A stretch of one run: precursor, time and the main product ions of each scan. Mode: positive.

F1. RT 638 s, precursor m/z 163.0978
1) mz:54.035 int:85
2) mz:72.938 int:10
3) mz:81.045 int:58
4) mz:95.061 int:14
5) mz:113.964 int:33
6) mz:121.064 int:7
7) mz:121.076 int:7
8) mz:122.071 int:92
9) mz:136.087 int:56
10) mz:163.098 int:100

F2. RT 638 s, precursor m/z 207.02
1) mz:95.061 int:4
2) mz:115.964 int:100
3) mz:133.975 int:19
4) mz:137.082 int:12
5) mz:165.114 int:4

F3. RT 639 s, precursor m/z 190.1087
1) mz:67.030 int:25
2) mz:80.050 int:34
3) mz:107.061 int:56
4) mz:108.056 int:25
5) mz:122.071 int:24
6) mz:148.087 int:77
7) mz:149.082 int:100
8) mz:150.090 int:41
9) mz:163.098 int:25
10) mz:190.108 int:76

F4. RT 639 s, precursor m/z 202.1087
1) mz:79.030 int:5
2) mz:93.045 int:6
3) mz:120.056 int:17
4) mz:121.064 int:5
5) mz:134.071 int:6
6) mz:161.082 int:100
7) mz:162.089 int:7
8) mz:175.098 int:5
9) mz:179.093 int:5
10) mz:202.109 int:20

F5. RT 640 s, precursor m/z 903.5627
1) mz:459.217 int:25
2) mz:460.225 int:100
3) mz:461.230 int:36
4) mz:492.252 int:64
5) mz:505.220 int:28
6) mz:519.238 int:57
7) mz:520.244 int:29
8) mz:533.254 int:17
9) mz:547.270 int:23
10) mz:635.285 int:17

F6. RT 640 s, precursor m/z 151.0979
1) mz:67.030 int:8
2) mz:68.050 int:10
3) mz:69.045 int:9
4) mz:83.061 int:8
5) mz:109.076 int:15
6) mz:110.072 int:50
7) mz:111.079 int:86
8) mz:124.087 int:16
9) mz:134.071 int:11
10) mz:151.098 int:100

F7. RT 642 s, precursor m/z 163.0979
1) mz:54.035 int:78
2) mz:72.938 int:9
3) mz:81.045 int:58
4) mz:95.061 int:13
5) mz:113.964 int:38
6) mz:121.076 int:7
7) mz:122.071 int:90
8) mz:123.081 int:6
9) mz:136.087 int:52
10) mz:163.098 int:100

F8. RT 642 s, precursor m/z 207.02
1) mz:63.970 int:3
2) mz:95.061 int:3
3) mz:115.964 int:100
4) mz:116.973 int:3
5) mz:133.975 int:18
6) mz:137.082 int:12
7) mz:184.001 int:4

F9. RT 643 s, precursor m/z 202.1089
1) mz:79.030 int:5
2) mz:93.045 int:6
3) mz:120.056 int:18
4) mz:121.064 int:5
5) mz:134.071 int:5
6) mz:161.082 int:100
7) mz:162.088 int:7
8) mz:175.098 int:4
9) mz:179.093 int:6
10) mz:202.109 int:19

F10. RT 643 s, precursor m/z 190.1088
1) mz:67.030 int:24
2) mz:80.050 int:26
3) mz:107.061 int:54
4) mz:108.056 int:25
5) mz:122.071 int:26
6) mz:148.087 int:79
7) mz:149.082 int:100
8) mz:150.090 int:45
9) mz:163.098 int:27
10) mz:190.108 int:86

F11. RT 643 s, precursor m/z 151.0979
1) mz:67.030 int:10
2) mz:68.050 int:10
3) mz:69.045 int:11
4) mz:83.061 int:9
5) mz:109.076 int:13
6) mz:110.072 int:46
7) mz:111.079 int:84
8) mz:124.087 int:16
9) mz:134.071 int:10
10) mz:151.098 int:100

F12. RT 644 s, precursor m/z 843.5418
1) mz:63.893 int:8
2) mz:477.267 int:6
3) mz:491.206 int:10
4) mz:503.244 int:100
5) mz:504.248 int:22
6) mz:521.254 int:30
7) mz:522.257 int:6
8) mz:537.250 int:6
9) mz:565.244 int:33
10) mz:566.246 int:6

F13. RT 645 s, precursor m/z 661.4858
1) mz:65.905 int:1
2) mz:65.909 int:1
3) mz:85.077 int:1
4) mz:257.094 int:1
5) mz:473.233 int:1
6) mz:661.485 int:100

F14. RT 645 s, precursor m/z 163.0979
1) mz:54.035 int:81
2) mz:72.938 int:8
3) mz:81.045 int:60
4) mz:95.061 int:13
5) mz:113.964 int:31
6) mz:121.064 int:8
7) mz:122.071 int:91
8) mz:131.974 int:7
9) mz:136.087 int:54
10) mz:163.098 int:100

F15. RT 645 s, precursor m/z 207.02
1) mz:95.061 int:4
2) mz:112.087 int:3
3) mz:115.964 int:100
4) mz:133.975 int:19
5) mz:137.082 int:13
6) mz:148.087 int:3
7) mz:165.113 int:3
8) mz:179.093 int:3

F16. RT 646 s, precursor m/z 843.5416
1) mz:477.265 int:6
2) mz:491.205 int:8
3) mz:492.211 int:8
4) mz:503.244 int:100
5) mz:504.247 int:53
6) mz:505.251 int:6
7) mz:521.254 int:26
8) mz:522.258 int:17
9) mz:565.244 int:30
10) mz:566.247 int:18

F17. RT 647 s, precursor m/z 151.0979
1) mz:67.030 int:7
2) mz:68.050 int:9
3) mz:69.045 int:9
4) mz:83.061 int:8
5) mz:109.076 int:15
6) mz:110.072 int:48
7) mz:111.079 int:91
8) mz:124.087 int:17
9) mz:134.071 int:10
10) mz:151.098 int:100

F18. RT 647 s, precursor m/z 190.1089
1) mz:80.050 int:33
2) mz:107.061 int:58
3) mz:108.056 int:24
4) mz:122.071 int:24
5) mz:148.087 int:79
6) mz:149.082 int:100
7) mz:150.090 int:56
8) mz:163.098 int:27
9) mz:173.082 int:28
10) mz:190.108 int:79

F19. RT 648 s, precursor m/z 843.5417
1) mz:477.264 int:6
2) mz:491.206 int:9
3) mz:492.212 int:5
4) mz:503.244 int:100
5) mz:504.247 int:21
6) mz:521.254 int:27
7) mz:522.259 int:6
8) mz:537.251 int:5
9) mz:565.244 int:32
10) mz:566.247 int:7

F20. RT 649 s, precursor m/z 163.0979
1) mz:54.035 int:76
2) mz:72.938 int:10
3) mz:81.045 int:59
4) mz:95.061 int:12
5) mz:113.964 int:41
6) mz:121.076 int:7
7) mz:122.072 int:89
8) mz:123.080 int:7
9) mz:136.087 int:50
10) mz:163.098 int:100

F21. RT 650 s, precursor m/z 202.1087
1) mz:79.029 int:5
2) mz:93.045 int:6
3) mz:120.056 int:18
4) mz:121.064 int:5
5) mz:134.071 int:5
6) mz:161.082 int:100
7) mz:162.089 int:5
8) mz:175.098 int:4
9) mz:179.093 int:5
10) mz:202.109 int:20

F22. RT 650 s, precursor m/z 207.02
1) mz:95.061 int:3
2) mz:115.964 int:100
3) mz:116.972 int:4
4) mz:133.975 int:19
5) mz:137.082 int:14
6) mz:179.092 int:3

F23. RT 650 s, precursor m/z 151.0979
1) mz:67.030 int:10
2) mz:68.050 int:10
3) mz:69.045 int:8
4) mz:83.061 int:9
5) mz:109.076 int:15
6) mz:110.072 int:45
7) mz:111.079 int:88
8) mz:124.087 int:16
9) mz:134.071 int:10
10) mz:151.098 int:100

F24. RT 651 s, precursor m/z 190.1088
1) mz:80.050 int:36
2) mz:107.061 int:58
3) mz:108.055 int:25
4) mz:122.071 int:22
5) mz:148.087 int:78
6) mz:149.082 int:100
7) mz:150.090 int:54
8) mz:163.098 int:29
9) mz:173.082 int:27
10) mz:190.108 int:92

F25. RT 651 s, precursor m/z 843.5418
1) mz:477.266 int:6
2) mz:491.206 int:8
3) mz:492.212 int:6
4) mz:501.228 int:6
5) mz:503.244 int:100
6) mz:504.247 int:21
7) mz:521.254 int:30
8) mz:522.257 int:7
9) mz:565.244 int:34
10) mz:566.247 int:8

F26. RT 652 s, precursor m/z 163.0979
1) mz:54.035 int:89
2) mz:72.938 int:8
3) mz:81.045 int:67
4) mz:95.061 int:12
5) mz:113.964 int:34
6) mz:121.064 int:9
7) mz:122.072 int:96
8) mz:123.080 int:7
9) mz:136.087 int:51
10) mz:163.098 int:100

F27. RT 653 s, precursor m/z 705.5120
1) mz:65.902 int:1
2) mz:65.906 int:1
3) mz:65.910 int:1
4) mz:71.086 int:1
5) mz:81.071 int:1
6) mz:95.086 int:1
7) mz:103.867 int:1
8) mz:114.091 int:1
9) mz:536.111 int:1
10) mz:705.509 int:100

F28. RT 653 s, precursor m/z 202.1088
1) mz:79.030 int:5
2) mz:93.045 int:6
3) mz:120.056 int:17
4) mz:121.064 int:4
5) mz:134.071 int:6
6) mz:161.082 int:100
7) mz:162.088 int:6
8) mz:175.098 int:5
9) mz:179.093 int:6
10) mz:202.109 int:18

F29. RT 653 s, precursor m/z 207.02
1) mz:95.061 int:4
2) mz:115.964 int:100
3) mz:133.975 int:20
4) mz:137.082 int:13
5) mz:148.087 int:3
6) mz:165.113 int:3

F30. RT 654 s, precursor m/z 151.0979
1) mz:67.030 int:8
2) mz:68.050 int:9
3) mz:69.045 int:8
4) mz:83.061 int:8
5) mz:109.076 int:15
6) mz:110.072 int:48
7) mz:111.079 int:91
8) mz:124.087 int:16
9) mz:134.071 int:12
10) mz:151.098 int:100

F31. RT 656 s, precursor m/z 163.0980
1) mz:54.035 int:92
2) mz:72.938 int:9
3) mz:81.045 int:71
4) mz:95.061 int:12
5) mz:113.964 int:36
6) mz:121.076 int:7
7) mz:122.071 int:95
8) mz:123.080 int:7
9) mz:136.087 int:47
10) mz:163.098 int:100

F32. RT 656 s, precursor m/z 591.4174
1) mz:311.295 int:3
2) mz:548.362 int:35
3) mz:549.370 int:100
4) mz:550.375 int:18
5) mz:577.399 int:8
6) mz:591.414 int:7

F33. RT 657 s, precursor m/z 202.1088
1) mz:79.030 int:5
2) mz:93.045 int:6
3) mz:120.056 int:16
4) mz:121.064 int:5
5) mz:134.071 int:5
6) mz:161.082 int:100
7) mz:162.088 int:6
8) mz:175.098 int:4
9) mz:179.093 int:6
10) mz:202.109 int:17

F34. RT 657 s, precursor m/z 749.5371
1) mz:65.904 int:1
2) mz:65.909 int:1
3) mz:65.912 int:1
4) mz:81.070 int:1
5) mz:85.076 int:1
6) mz:87.092 int:1
7) mz:95.086 int:1
8) mz:121.102 int:1
9) mz:558.920 int:1
10) mz:749.532 int:100

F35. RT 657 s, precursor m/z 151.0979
1) mz:67.030 int:11
2) mz:68.050 int:10
3) mz:83.061 int:8
4) mz:84.056 int:8
5) mz:109.076 int:14
6) mz:110.072 int:44
7) mz:111.079 int:87
8) mz:124.087 int:16
9) mz:134.071 int:11
10) mz:151.098 int:100

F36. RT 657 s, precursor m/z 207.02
1) mz:95.061 int:3
2) mz:115.964 int:100
3) mz:133.975 int:19
4) mz:137.082 int:13
5) mz:179.093 int:3

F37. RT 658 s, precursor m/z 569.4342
1) mz:389.247 int:100
2) mz:390.251 int:17
3) mz:415.263 int:15
4) mz:416.267 int:8
5) mz:429.279 int:8
6) mz:431.294 int:31
7) mz:432.298 int:8
8) mz:511.358 int:11
9) mz:512.361 int:8
10) mz:526.378 int:8

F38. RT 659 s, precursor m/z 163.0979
1) mz:54.035 int:66
2) mz:72.938 int:10
3) mz:81.045 int:51
4) mz:95.061 int:14
5) mz:113.964 int:38
6) mz:121.076 int:7
7) mz:122.071 int:78
8) mz:123.080 int:8
9) mz:136.087 int:51
10) mz:163.098 int:100

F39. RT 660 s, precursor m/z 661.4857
1) mz:65.903 int:1
2) mz:65.908 int:1
3) mz:65.911 int:1
4) mz:81.070 int:1
5) mz:227.201 int:1
6) mz:283.188 int:1
7) mz:342.880 int:1
8) mz:371.963 int:1
9) mz:661.484 int:100

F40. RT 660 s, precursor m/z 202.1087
1) mz:79.030 int:5
2) mz:93.045 int:6
3) mz:120.056 int:17
4) mz:121.064 int:5
5) mz:134.071 int:5
6) mz:161.082 int:100
7) mz:162.089 int:7
8) mz:175.098 int:4
9) mz:179.093 int:5
10) mz:202.109 int:18

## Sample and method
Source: Euphorbiaceae
Mass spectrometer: Q-Exactive Plus
Preparation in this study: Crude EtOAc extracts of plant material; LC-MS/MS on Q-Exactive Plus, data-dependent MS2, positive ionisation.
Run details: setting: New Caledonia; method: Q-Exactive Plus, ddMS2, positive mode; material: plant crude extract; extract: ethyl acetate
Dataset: New Caledonian Euphorbiaceae part2
Repository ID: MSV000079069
